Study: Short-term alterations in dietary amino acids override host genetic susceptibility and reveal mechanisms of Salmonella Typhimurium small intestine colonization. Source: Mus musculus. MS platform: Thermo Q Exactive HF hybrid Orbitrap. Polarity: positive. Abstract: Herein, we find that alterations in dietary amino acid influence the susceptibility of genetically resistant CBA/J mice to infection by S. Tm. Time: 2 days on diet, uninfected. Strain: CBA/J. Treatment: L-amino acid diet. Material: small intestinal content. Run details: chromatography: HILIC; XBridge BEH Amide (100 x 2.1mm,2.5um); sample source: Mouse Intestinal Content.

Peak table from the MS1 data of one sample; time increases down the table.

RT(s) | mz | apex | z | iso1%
612 | 459.3288 | 1.6e6 | 1 | 21
612 | 319.1722 | 1.6e6 | 1 | 14
612 | 404.2139 | 1.0e6 | - | -
612 | 309.1550 | 1.0e6 | - | -
612 | 516.2777 | 5.5e5 | - | -
613 | 270.1686 | 8.1e5 | 2 | 33
613 | 389.2141 | 2.4e6 | 1 | 18
613 | 1025.2596 | 1.5e6 | 2 | 76
613 | 403.2299 | 7.0e5 | 1 | 22
613 | 418.2043 | 5.3e5 | - | -
613 | 84.0812 | 9.7e5 | - | -
613 | 291.1550 | 3.5e6 | - | -
613 | 77.2899 | 9.9e5 | - | -
613 | 309.1757 | 9.0e5 | - | -
613 | 391.2262 | 8.7e5 | 2 | 57
613 | 1025.0089 | 7.8e5 | 2 | 152
613 | 336.2133 | 5.7e5 | - | -
614 | 265.6867 | 1.1e6 | - | -
614 | 417.2034 | 7.2e5 | 2 | 38
614 | 406.2295 | 5.9e5 | - | -
614 | 447.2560 | 5.5e5 | - | -
614 | 438.7246 | 2.1e6 | 2 | 39
614 | 617.3239 | 1.4e6 | - | -
614 | 331.1474 | 1.1e6 | 1 | 17
614 | 534.2882 | 9.9e5 | 1 | 28
615 | 494.7333 | 2.5e6 | 2 | 48
615 | 311.1697 | 1.8e6 | - | -
615 | 530.3661 | 1.6e6 | 1 | 28
615 | 618.3492 | 5.6e5 | 3 | 86
615 | 876.4418 | 1.3e6 | 1 | 42
615 | 273.1444 | 1.4e6 | - | -
615 | 310.1632 | 1.1e6 | - | -
615 | 595.3246 | 1.1e6 | 1 | 24
615 | 289.1618 | 8.5e5 | 1 | 12
615 | 1026.0115 | 7.4e5 | - | -
615 | 489.1145 | 7.0e5 | 1 | 17
615 | 497.7688 | 1.2e6 | 2 | 60
616 | 346.1833 | 7.3e5 | 1 | 13
616 | 310.1632 | 9.1e5 | - | -
616 | 595.8262 | 6.4e5 | - | -
616 | 208.6527 | 6.8e5 | - | -
616 | 332.1927 | 4.1e6 | 1 | 16
616 | 393.7213 | 1.7e6 | 2 | 30
616 | 326.1860 | 8.6e5 | 3 | 54
617 | 287.1770 | 1.7e6 | - | -
617 | 604.3047 | 1.5e6 | 1 | 22
617 | 309.1571 | 8.4e5 | - | -
617 | 373.5440 | 1.0e6 | 3 | 57
617 | 309.1761 | 9.4e5 | - | -
617 | 383.2399 | 2.5e6 | 1 | 21
617 | 583.2958 | 1.1e6 | 2 | 59
617 | 310.1632 | 8.7e5 | - | -
617 | 406.2480 | 6.0e5 | - | -
618 | 411.2461 | 2.1e6 | - | -
618 | 206.1269 | 1.1e6 | - | -
618 | 192.1238 | 5.4e5 | - | -
618 | 362.2032 | 1.4e6 | 1 | 16
618 | 279.6772 | 2.0e6 | - | -
619 | 363.1872 | 1.9e6 | 1 | 16
619 | 310.1631 | 6.5e5 | - | -
619 | 251.1663 | 6.6e5 | - | -
620 | 376.2189 | 2.2e6 | 1 | 16
620 | 390.1981 | 1.6e6 | - | -
620 | 741.9044 | 9.7e5 | 2 | 75
620 | 201.6449 | 9.6e5 | - | -
620 | 252.1631 | 5.7e5 | - | -
620 | 316.6843 | 1.3e6 | 2 | 34
621 | 291.1662 | 3.8e6 | 1 | 13
621 | 319.1611 | 2.6e6 | 1 | 14
621 | 402.2822 | 1.5e6 | - | -
621 | 632.3612 | 6.1e5 | 1 | 33
621 | 433.2405 | 9.4e5 | - | -
621 | 517.3347 | 7.0e5 | 1 | 34
621 | 557.2314 | 6.8e5 | 1 | 26
621 | 259.1709 | 6.8e5 | 2 | 26
621 | 475.2260 | 1.6e6 | 1 | 19
621 | 377.6956 | 1.0e6 | 2 | 37
621 | 335.1923 | 1.1e6 | 1 | 17
621 | 796.3470 | 5.9e5 | - | -
621 | 589.2940 | 5.5e5 | - | -
622 | 388.2917 | 8.2e5 | 1 | 21
622 | 392.5511 | 7.3e5 | 3 | 59
622 | 473.3446 | 6.5e5 | - | -
622 | 376.1827 | 5.8e5 | 1 | 17
622 | 449.2354 | 1.5e6 | 1 | 20
622 | 846.3083 | 7.1e5 | 1 | 43
623 | 392.2138 | 8.6e5 | 1 | 26
623 | 318.1771 | 3.9e6 | 1 | 14
623 | 459.3288 | 6.5e5 | 1 | 23
624 | 349.1829 | 1.3e6 | 1 | 14
624 | 155.0302 | 1.9e6 | - | -
625 | 351.2062 | 3.4e6 | 2 | 30
625 | 153.0329 | 3.2e6 | - | -
626 | 114.0036 | 1.9e6 | - | -
626 | 291.6771 | 1.5e6 | - | -
626 | 315.6877 | 1.1e6 | 2 | 27
627 | 202.9972 | 2.6e6 | - | -
627 | 404.1887 | 5.9e5 | - | -
627 | 417.7285 | 5.7e5 | - | -
627 | 82.5376 | 1.7e6 | - | -
628 | 374.2760 | 9.7e5 | 1 | 21
628 | 187.6418 | 8.5e5 | - | -
628 | 171.0434 | 5.3e5 | - | -
628 | 123.0403 | 2.7e6 | 1 | 4
629 | 73.5318 | 1.1e6 | - | -
629 | 244.0237 | 6.9e5 | - | -
629 | 204.9950 | 6.2e5 | - | -
629 | 82.5376 | 2.5e6 | - | -
629 | 221.0077 | 7.9e5 | - | -
629 | 161.9705 | 6.5e5 | - | -
629 | 182.9624 | 5.9e5 | - | -
629 | 241.9995 | 2.7e6 | 1 | 23
629 | 82.0143 | 1.3e6 | - | -
629 | 203.9980 | 7.8e5 | - | -
629 | 146.0299 | 5.4e5 | - | -
630 | 169.0459 | 3.6e6 | 1 | 14
630 | 114.0036 | 3.0e6 | 1 | 13
630 | 316.9774 | 1.7e6 | 1 | 26
630 | 224.9898 | 1.1e6 | 1 | 11
630 | 445.1152 | 6.4e5 | 1 | 30
630 | 94.0453 | 1.6e6 | - | -
630 | 460.7468 | 1.5e6 | 2 | 40
630 | 225.9865 | 1.4e6 | - | -
630 | 337.9691 | 1.3e6 | 1 | 34
631 | 130.0169 | 1.1e6 | - | -
632 | 252.1630 | 2.7e6 | - | -
632 | 192.0618 | 6.6e5 | 1 | 11
632 | 252.6646 | 6.6e5 | - | -
633 | 331.1348 | 2.9e6 | - | -
633 | 321.1767 | 6.9e5 | 1 | 17
633 | 616.8193 | 1.3e6 | - | -
634 | 298.0525 | 1.7e6 | 1 | 10
634 | 616.3178 | 2.1e6 | - | -
634 | 797.8941 | 8.4e5 | 2 | 78
634 | 311.1767 | 1.1e6 | - | -
634 | 152.0386 | 9.0e5 | - | -
635 | 450.2506 | 7.8e5 | 1 | 22
635 | 503.3187 | 7.0e5 | - | -
636 | 251.6710 | 5.9e5 | - | -
636 | 348.1876 | 1.1e6 | 1 | 15
636 | 173.1342 | 6.4e5 | 2 | 24
637 | 502.3345 | 6.2e5 | 1 | 23
637 | 513.2052 | 5.9e5 | 1 | 22
637 | 318.1770 | 6.6e5 | - | -
638 | 627.8434 | 1.2e6 | 2 | 58
638 | 378.1979 | 5.4e5 | 1 | 22
638 | 446.2355 | 8.0e5 | 1 | 19
639 | 291.1549 | 1.9e6 | - | -
639 | 273.1444 | 1.4e6 | - | -
639 | 310.1632 | 8.2e5 | - | -
639 | 77.2898 | 7.8e5 | - | -
639 | 237.1508 | 7.5e5 | - | -
639 | 436.7453 | 1.2e6 | 2 | 45
639 | 383.7501 | 9.6e5 | 1 | 12
639 | 375.1984 | 9.3e5 | 1 | 16
640 | 437.7463 | 6.3e5 | - | -
640 | 368.2014 | 5.7e5 | 3 | 47
640 | 365.2093 | 1.3e6 | 2 | 33
640 | 309.1763 | 6.6e5 | - | -
641 | 146.1652 | 2.8e6 | - | -
641 | 331.1473 | 1.2e6 | 1 | 14
641 | 584.8372 | 6.0e5 | 2 | 71
641 | 309.1569 | 6.0e5 | - | -
641 | 477.7648 | 8.8e5 | 2 | 44
641 | 310.1631 | 6.2e5 | - | -
641 | 364.2026 | 1.2e6 | - | -
641 | 218.1863 | 1.7e6 | - | -
641 | 943.5565 | 6.0e5 | 1 | 64
642 | 272.6818 | 9.4e5 | 2 | 30
642 | 473.7865 | 5.6e5 | - | -
642 | 584.8012 | 4.0e6 | 2 | 56
642 | 455.6105 | 5.3e5 | 2 | 31
643 | 422.2243 | 1.5e6 | 1 | 18
643 | 564.7880 | 1.3e6 | 2 | 59
643 | 572.3765 | 7.3e5 | - | -
644 | 146.1652 | 3.6e6 | - | -
644 | 74.0964 | 3.1e6 | - | -
644 | 516.3253 | 1.7e6 | 1 | 25
644 | 674.3778 | 5.5e5 | 2 | 59
644 | 831.1181 | 1.3e6 | 1 | 56
644 | 445.3132 | 1.3e6 | 1 | 24
644 | 286.6919 | 8.4e5 | 2 | 24
644 | 313.1749 | 5.4e5 | - | -
645 | 434.2132 | 5.8e5 | 1 | 21
645 | 201.6449 | 5.5e5 | - | -
645 | 623.8412 | 2.4e6 | - | -
645 | 831.4523 | 1.9e6 | - | -
645 | 564.7277 | 1.6e6 | 2 | 55
645 | 831.7867 | 1.3e6 | 1 | 10
645 | 624.3427 | 8.9e5 | - | -
645 | 214.6401 | 6.2e5 | - | -
645 | 623.5905 | 1.7e6 | 2 | 105
645 | 402.2822 | 6.5e5 | - | -
645 | 605.8304 | 5.8e5 | 2 | 67
645 | 325.1604 | 5.7e5 | - | -
646 | 534.2519 | 1.1e6 | 1 | 21
647 | 175.1190 | 9.8e5 | - | -
647 | 160.1809 | 6.0e5 | - | -
648 | 259.1584 | 4.2e6 | 2 | 25
648 | 258.6663 | 2.1e6 | - | -
648 | 381.2244 | 1.9e6 | 1 | 19
648 | 517.3095 | 1.5e6 | 1 | 23
649 | 400.2666 | 8.3e5 | 1 | 22
649 | 156.0768 | 7.7e5 | - | -
649 | 465.2744 | 4.2e6 | 2 | 43
649 | 200.6371 | 6.0e5 | - | -
651 | 129.1386 | 2.8e6 | - | -
651 | 684.2554 | 1.8e6 | 1 | 29
651 | 394.1832 | 1.0e6 | 1 | 18
651 | 1008.3609 | 5.6e5 | 1 | 43
653 | 142.5896 | 6.4e5 | - | -
654 | 112.1120 | 2.0e6 | 1 | 8
654 | 72.0808 | 7.3e5 | - | -
654 | 487.2873 | 5.7e5 | 1 | 16
655 | 769.4283 | 1.4e6 | 2 | 47
655 | 769.6789 | 1.2e6 | - | -
655 | 480.2795 | 7.1e5 | 2 | 44
655 | 615.7442 | 8.9e5 | - | -
655 | 615.9447 | 7.5e5 | - | -
655 | 372.0694 | 6.8e5 | 1 | 13
655 | 373.2636 | 6.7e5 | - | -
656 | 769.1774 | 7.5e5 | 1 | 39
656 | 186.6340 | 5.6e5 | 2 | 24
656 | 371.0771 | 8.8e5 | 1 | 11
657 | 372.2604 | 3.4e6 | - | -
657 | 355.2087 | 3.0e6 | 1 | 18
657 | 438.2081 | 1.6e6 | - | -
657 | 178.1081 | 5.5e5 | 2 | 20
657 | 499.2245 | 2.1e6 | 1 | 23
657 | 615.5436 | 6.5e5 | - | -
657 | 215.1447 | 5.3e5 | 2 | 24
657 | 828.4206 | 9.7e5 | 1 | 46
657 | 617.3823 | 7.0e5 | 3 | 86
658 | 443.2975 | 1.2e6 | 1 | 24
658 | 222.1525 | 5.8e5 | 2 | 26
658 | 463.2886 | 7.9e5 | 2 | 43
658 | 484.1166 | 6.2e5 | 1 | 17
658 | 429.2819 | 1.8e6 | - | -
658 | 357.2188 | 5.9e5 | 2 | 31
658 | 463.5393 | 6.2e5 | - | -
659 | 492.7715 | 7.2e5 | 2 | 58
659 | 489.3143 | 3.2e6 | 1 | 22
659 | 494.9572 | 1.3e6 | - | -
660 | 494.6229 | 1.8e6 | 1 | 12
660 | 741.4305 | 1.7e6 | 2 | 75
660 | 237.1578 | 1.4e6 | - | -
660 | 495.2914 | 6.0e5 | - | -
660 | 473.3081 | 2.0e6 | - | -
660 | 613.1591 | 7.4e5 | 1 | 24
660 | 152.1106 | 7.0e5 | - | -
661 | 331.2199 | 3.1e6 | 1 | 14
662 | 657.7594 | 5.3e5 | 2 | 62
663 | 143.5974 | 1.4e6 | - | -
663 | 175.1191 | 9.0e5 | - | -
664 | 385.2192 | 7.3e5 | 1 | 22
664 | 677.8151 | 5.6e5 | - | -
664 | 152.1107 | 1.3e6 | - | -
664 | 202.6345 | 5.9e5 | 2 | 17
665 | 346.2449 | 3.2e6 | 1 | 16
665 | 404.2616 | 1.4e6 | 1 | 18
665 | 413.2139 | 7.8e5 | 1 | 19
665 | 259.1458 | 6.8e5 | 2 | 18
665 | 784.3630 | 1.9e6 | 1 | 47
666 | 784.6973 | 2.3e6 | 3 | 74
666 | 152.1107 | 2.0e6 | 2 | 14
666 | 473.2237 | 7.3e5 | 1 | 18
666 | 417.2819 | 2.0e6 | 1 | 20
666 | 374.2509 | 8.4e5 | 1 | 18
666 | 556.1379 | 9.7e5 | 1 | 17
667 | 689.0237 | 1.1e6 | 3 | 117
667 | 412.2303 | 5.3e5 | - | -
667 | 152.1107 | 2.0e6 | - | -
667 | 723.7053 | 5.8e5 | - | -
668 | 792.3758 | 6.1e5 | - | -
669 | 129.1386 | 1.4e6 | - | -
669 | 619.3774 | 1.3e6 | 1 | 28
669 | 376.2554 | 7.7e5 | 1 | 17
669 | 605.3617 | 7.3e5 | 1 | 27
669 | 493.2003 | 6.8e5 | - | -
669 | 84.0812 | 6.5e5 | - | -
670 | 341.1932 | 1.9e6 | 1 | 16
670 | 167.0129 | 8.9e5 | - | -
670 | 404.2503 | 1.2e6 | 1 | 18
670 | 392.6882 | 8.1e5 | - | -
670 | 202.6289 | 5.6e5 | 2 | 25
672 | 143.9969 | 2.0e6 | - | -
673 | 509.1655 | 6.9e5 | - | -
674 | 385.9018 | 7.3e5 | 1 | 9
674 | 129.9792 | 5.9e5 | - | -
674 | 171.0078 | 5.6e5 | - | -
674 | 143.9969 | 3.1e6 | 1 | 4
674 | 90.5262 | 7.7e5 | - | -
674 | 185.0235 | 1.2e6 | 1 | 6
674 | 81.5211 | 5.5e5 | - | -
674 | 596.1706 | 6.0e5 | 2 | 40
674 | 296.9706 | 5.6e5 | - | -
675 | 255.9441 | 3.6e6 | - | -
675 | 214.9176 | 3.6e6 | 1 | 3
675 | 129.9812 | 1.2e6 | - | -
675 | 344.8753 | 7.5e5 | 1 | 7
675 | 273.9546 | 5.8e5 | - | -
675 | 232.9282 | 5.3e5 | - | -
676 | 90.5262 | 6.4e5 | - | -
677 | 451.2536 | 8.9e5 | 2 | 46
677 | 74.0964 | 2.7e6 | - | -
678 | 429.7376 | 6.6e5 | 2 | 43
678 | 360.2352 | 6.1e5 | - | -
682 | 167.0129 | 2.9e6 | - | -
682 | 332.2292 | 2.7e6 | 1 | 15
682 | 74.0964 | 2.6e6 | - | -
683 | 446.2722 | 1.1e6 | - | -
683 | 223.6398 | 6.0e5 | 2 | 21
684 | 403.2663 | 7.7e5 | 1 | 18
685 | 252.6425 | 6.6e5 | - | -
685 | 504.2776 | 5.7e5 | - | -
685 | 125.9862 | 3.5e6 | - | -
686 | 433.2664 | 9.4e5 | 1 | 11
687 | 74.0964 | 2.7e6 | - | -
687 | 426.2584 | 1.5e6 | 2 | 39
687 | 146.1653 | 2.8e6 | - | -
687 | 390.2459 | 1.2e6 | 1 | 17
687 | 209.1322 | 5.7e5 | - | -
688 | 125.9863 | 3.1e6 | - | -
688 | 417.2568 | 1.2e6 | 1 | 17
688 | 309.1717 | 7.1e5 | - | -
688 | 167.0129 | 1.2e6 | - | -
689 | 125.9863 | 2.7e6 | - | -
689 | 125.9862 | 2.6e6 | - | -
690 | 362.2396 | 8.1e5 | 1 | 17
691 | 389.2506 | 2.1e6 | - | -
691 | 460.2877 | 9.4e5 | - | -
692 | 428.2503 | 5.5e5 | 2 | 41
693 | 324.1932 | 1.1e6 | - | -
693 | 74.0964 | 2.7e6 | - | -
693 | 146.1652 | 2.3e6 | - | -
694 | 210.1344 | 9.0e5 | 2 | 23
694 | 146.1652 | 2.4e6 | - | -
695 | 577.6167 | 1.8e6 | 3 | 89
695 | 125.9863 | 1.7e6 | - | -
695 | 865.9209 | 6.2e5 | 2 | 93
695 | 301.1507 | 6.7e5 | - | -
696 | 601.2940 | 7.5e5 | 1 | 34
696 | 419.2513 | 6.8e5 | 1 | 6
700 | 836.3965 | 1.0e6 | 3 | 131
700 | 627.5493 | 5.4e5 | 2 | 97
701 | 74.0964 | 2.6e6 | - | -
701 | 627.8000 | 7.8e5 | 2 | 39
701 | 125.9863 | 1.2e6 | - | -
702 | 74.0964 | 2.6e6 | - | -
703 | 146.1652 | 1.4e6 | - | -
703 | 118.0862 | 8.4e5 | - | -
705 | 146.1653 | 1.4e6 | - | -
705 | 118.0862 | 8.1e5 | - | -
705 | 652.3267 | 7.7e5 | 2 | 64
706 | 125.9863 | 1.0e6 | - | -
706 | 74.0964 | 2.4e6 | - | -
708 | 74.0964 | 2.5e6 | - | -
708 | 648.8490 | 1.7e6 | 2 | 65
709 | 74.0964 | 2.5e6 | - | -
711 | 615.6310 | 5.5e5 | 3 | 97
713 | 74.0964 | 2.5e6 | - | -
713 | 633.2712 | 9.8e5 | - | -
713 | 125.9863 | 8.1e5 | - | -
713 | 175.1191 | 6.0e5 | - | -
714 | 397.7352 | 8.4e5 | 1 | 9
714 | 269.1664 | 6.9e5 | 2 | 25
715 | 118.0862 | 8.5e5 | - | -
716 | 74.0964 | 2.4e6 | - | -
716 | 125.9862 | 7.5e5 | - | -
716 | 74.0964 | 2.5e6 | - | -
716 | 146.1652 | 1.1e6 | - | -
720 | 74.0964 | 2.3e6 | - | -
726 | 118.0862 | 9.0e5 | - | -
726 | 125.9862 | 6.8e5 | - | -
727 | 74.0964 | 2.5e6 | - | -
727 | 146.1652 | 9.2e5 | - | -
728 | 667.4009 | 7.8e5 | 2 | 72
729 | 146.1652 | 9.6e5 | - | -
729 | 74.0964 | 2.5e6 | - | -
730 | 125.9862 | 6.1e5 | - | -
730 | 445.2698 | 1.7e6 | 3 | 78
730 | 118.0862 | 9.0e5 | - | -
730 | 146.1652 | 8.8e5 | - | -
731 | 74.0964 | 2.6e6 | - | -
732 | 660.3930 | 9.9e5 | 2 | 72
733 | 440.5979 | 1.8e6 | 3 | 67
734 | 118.0861 | 8.4e5 | - | -
735 | 74.0964 | 2.5e6 | - | -
736 | 125.9862 | 5.8e5 | - | -
738 | 118.0861 | 8.7e5 | - | -
738 | 74.0964 | 2.5e6 | - | -
740 | 74.0964 | 2.3e6 | - | -
740 | 125.9862 | 5.5e5 | - | -
741 | 118.0861 | 9.0e5 | - | -
741 | 74.0964 | 2.6e6 | - | -
741 | 146.1652 | 7.9e5 | - | -
741 | 162.0761 | 5.3e5 | - | -
742 | 74.0964 | 2.6e6 | - | -
742 | 125.9862 | 5.7e5 | - | -
742 | 435.9259 | 5.4e5 | - | -
